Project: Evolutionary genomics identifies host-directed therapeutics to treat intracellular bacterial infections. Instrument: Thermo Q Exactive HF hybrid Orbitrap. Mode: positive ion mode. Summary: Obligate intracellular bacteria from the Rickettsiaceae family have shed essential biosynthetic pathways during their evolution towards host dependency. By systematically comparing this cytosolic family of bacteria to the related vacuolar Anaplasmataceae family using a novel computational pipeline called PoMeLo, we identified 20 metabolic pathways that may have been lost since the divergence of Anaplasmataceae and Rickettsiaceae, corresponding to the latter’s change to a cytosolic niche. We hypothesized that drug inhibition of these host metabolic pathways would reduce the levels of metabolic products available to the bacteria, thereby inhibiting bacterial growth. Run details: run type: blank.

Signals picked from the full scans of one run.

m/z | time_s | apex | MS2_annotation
464.4312 | 235 | 6.6e5 | C26H58NO5+
441.2977 | 236 | 1.2e6 |
419.3157 | 236 | 7.9e5 |
506.4209 | 237 | 5.9e5 |
774.2816 | 242 | 6.4e5 |
711.3455 | 248 | 1.5e6 |
739.3772 | 248 | 7.0e5 |
716.3008 | 248 | 6.4e5 |
769.6089 | 248 | 1.4e6 |
801.5989 | 258 | 1.0e6 |
426.4309 | 265 | 1.1e7 | C27H56NO2+
801.5989 | 266 | 1.0e6 |
412.4152 | 266 | 1.8e6 | NAE 24:0, C26H53NO2 [M+H]+
704.5229 | 270 | 1.0e6 | PC 30:1, C38H74NO8P [M+H]+
730.5385 | 275 | 1.3e6 | PC 32:2, C40H76NO8P [M+H]+
809.4547 | 276 | 6.4e5 |
531.4081 | 276 | 2.6e6 |
553.3899 | 276 | 1.6e6 |
618.5129 | 276 | 1.4e6 |
632.5284 | 276 | 1.3e6 |
744.3317 | 276 | 7.9e5 |
576.4663 | 276 | 6.1e5 |
739.3763 | 277 | 1.7e6 |
767.4081 | 277 | 7.1e5 |
780.4028 | 277 | 6.9e5 |
847.6038 | 278 | 7.8e5 |
512.5042 | 279 | 6.9e5 |
755.5569 | 283 | 8.0e5 |
759.5880 | 288 | 8.8e6 |
570.5475 | 288 | 5.1e6 |
764.5431 | 288 | 3.8e6 |
742.5615 | 288 | 1.6e6 |
758.5822 | 288 | 6.1e5 |
786.5252 | 289 | 2.0e6 |
703.5754 | 291 | 3.3e6 |
828.6168 | 296 | 6.7e5 |
760.6290 | 296 | 1.1e7 |
706.5386 | 296 | 7.3e6 | PC 30:0, C38H76NO8P [M+H]+
845.6068 | 296 | 9.9e5 |
1476.2869 | 296 | 8.1e5 |
